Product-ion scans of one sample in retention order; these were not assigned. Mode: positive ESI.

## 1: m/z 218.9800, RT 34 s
84.9599|432
134.9991|1512
153.0096|786
162.9942|1674
172.9784|930
182.9617|564
190.9891|9999
195.9738|1060
200.9734|7806
213.9852|367

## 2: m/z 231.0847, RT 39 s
81.0703|289
83.0494|336
84.0445|227
84.0812|289
86.0968|313
88.0395|325
90.0552|276
93.0701|338
95.0857|236
99.0444|234
107.0857|307
108.0809|226
109.0650|341
111.0443|346
116.0708|237
126.0553|248
130.0869|248
137.0600|554
146.0970|223
169.0867|264
172.0976|281
186.1279|386
199.0583|530
199.1083|231
202.1237|233
213.1233|436
214.1243|569
231.0843|9999

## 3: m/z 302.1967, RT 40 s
81.0702|665
84.0811|453
85.0287|219
102.0916|9999
123.1171|2925
128.1071|406
202.1079|402
302.2010|7128

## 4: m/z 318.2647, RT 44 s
111.0447|7772
113.0603|8549
122.9379|6624
123.0810|7645
135.0809|7819
150.0666|7636
161.0816|8511
272.1389|6779
273.1455|9999
290.9962|6614
301.0943|7415

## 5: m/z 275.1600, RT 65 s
100.0760|321
128.0708|9999
275.1612|4765

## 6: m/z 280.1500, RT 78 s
111.0443|9999
128.0715|2573
149.0242|6265
159.0665|2666
216.1392|8047
220.1344|3142
234.1499|6091
244.1341|3383
245.0976|3314
245.1390|7225
262.1090|9351
262.1453|9883
263.1055|6716
263.1379|2955

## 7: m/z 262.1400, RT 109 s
88.0396|3021
126.0552|5256
168.0664|2582
192.1024|2815
202.1235|2809
212.0919|7793
216.1019|5021
218.1178|2891
220.1186|2942
227.0926|3743
244.0980|3568
244.1341|9999

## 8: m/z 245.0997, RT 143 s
83.0493|82
86.0966|101
95.0493|106
97.0651|72
101.0601|137
109.0650|97
111.0443|215
115.0394|117
129.0550|99
168.0658|78
181.0869|87
245.1002|9999

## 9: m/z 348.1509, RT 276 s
85.0285|3455
90.0551|4090
107.0491|4347
107.0857|3612
109.0651|3710
121.1013|3681
136.0620|5508
138.0765|3575
148.0620|5982
165.0915|3367
189.0918|4557
193.0865|3632
207.1018|4108
235.0960|5243
242.1047|7526
249.1129|5999
253.1067|7163
263.0919|3484
267.1234|7840
281.1024|4123
285.1326|5827
295.1178|7495
299.1125|5973
302.1402|3595
313.1294|9999
330.1353|5513
330.1728|5703
330.2084|4995

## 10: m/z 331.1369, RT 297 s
79.0544|341
81.0701|871
83.0857|348
93.0701|754
95.0492|493
95.0856|719
103.0391|307
105.0701|374
107.0858|790
109.0650|456
119.0855|371
121.0649|609
121.1013|525
123.1167|435
128.0709|334
129.0735|398
131.0858|323
135.0806|825
145.1014|437
153.0914|329
163.0754|432
171.1166|307
173.1328|826
177.0912|397
285.0888|465
313.1466|348
313.1835|361
331.1344|9999

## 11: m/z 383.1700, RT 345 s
109.0648|5390
135.0806|5039
171.1173|5302
173.0963|6513
187.1117|5331
189.0916|5766
191.1069|5351
203.1073|5786
213.1277|5683
217.1224|6035
227.1075|4865
231.1021|5053
241.1237|6152
245.1177|6308
255.1384|4978
259.1325|7192
269.1173|4924
273.1489|7026
287.1282|9027
301.1438|8202
305.1390|7157
319.1548|9999
329.1382|5268
333.1347|5122
347.1497|7856
348.1515|7802
365.1595|8573
366.1595|6039

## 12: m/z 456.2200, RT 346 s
117.0548|4343
127.0757|4016
297.1124|3957
297.1490|3764
301.1442|3615
315.1233|5268
315.1593|4504
329.1390|5219
343.1178|4931
343.1560|5034
347.1499|4336
357.1330|3764
357.1709|5205
361.1277|5253
361.1658|4314
375.1411|6137
375.1856|5122
385.1663|4128
389.1177|4314
393.1491|4401
403.1380|5253
403.1829|6708
407.1342|4184
407.1815|3669
421.1393|9999
421.1995|7265
439.1518|5707
447.3485|3921

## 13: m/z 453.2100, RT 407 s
81.0703|5908
107.0858|5294
109.0652|8055
111.0443|9999
119.0859|5538
121.0651|6031
123.0808|5866
133.1015|6443
135.0807|5946
147.0809|5446
155.0707|5740
157.1017|5286
161.0966|5740
173.0816|5521
173.0968|5744
177.0911|6266
185.1327|6039
189.0916|5614
213.0915|5690
215.1073|5610
231.1232|5298
232.1271|6906
246.1432|5319
343.1561|6851
357.1699|5437
418.2207|8434
436.2030|5917
447.3492|6809

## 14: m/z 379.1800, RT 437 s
93.0700|5229
105.0702|5275
109.0650|6981
119.0855|7261
121.1014|6993
133.1013|6989
157.1020|5886
159.1173|5271
171.1172|7244
185.0968|5468
187.1121|6534
199.1124|5752
227.1072|6726
227.1424|5689
241.1221|8306
245.1544|5831
255.1379|7896
273.1487|7090
287.1641|5275
301.1438|9999
315.1596|7997
329.1382|6387
333.1698|7963
343.1539|6442
343.1912|5300
347.1476|5915
361.1609|7248
361.2045|7478

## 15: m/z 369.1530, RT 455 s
81.0702|2069
85.0649|1816
95.0856|2326
107.0857|2256
109.0652|2272
109.1016|1946
119.0856|2793
121.0647|1985
121.1017|2079
123.0807|2107
133.1014|2379
135.0807|1832
157.1016|2013
159.1172|1803
163.0751|1852
171.1172|2004
173.0965|2466
189.0914|1811
203.1067|2023
205.0858|1857
231.1384|2497
259.1322|2091
273.1487|2610
291.1600|2198
319.1559|1822
334.1726|2236
352.1830|2890
369.1565|9999

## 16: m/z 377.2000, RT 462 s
81.0702|2238
105.0698|2093
107.0856|2326
119.0855|2730
123.0807|2434
133.1010|2339
135.0808|2628
145.1011|2079
147.0804|1960
171.1172|2683
173.0965|2216
197.1326|2571
225.1281|2344
229.1220|2169
239.1426|2132
253.1223|2136
257.1546|1980
267.1393|2061
271.1682|2324
281.1542|2169
299.1275|1984
299.1642|3967
313.1801|2390
327.1595|1967
341.1754|2203
359.1484|2031
359.1861|4901
377.1958|9999

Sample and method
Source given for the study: environmental samples
Mass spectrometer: Q Exactive
Material: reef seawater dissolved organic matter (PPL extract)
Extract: solid-phase extraction (PPL)
Setting: coral reef, Moorea
Study: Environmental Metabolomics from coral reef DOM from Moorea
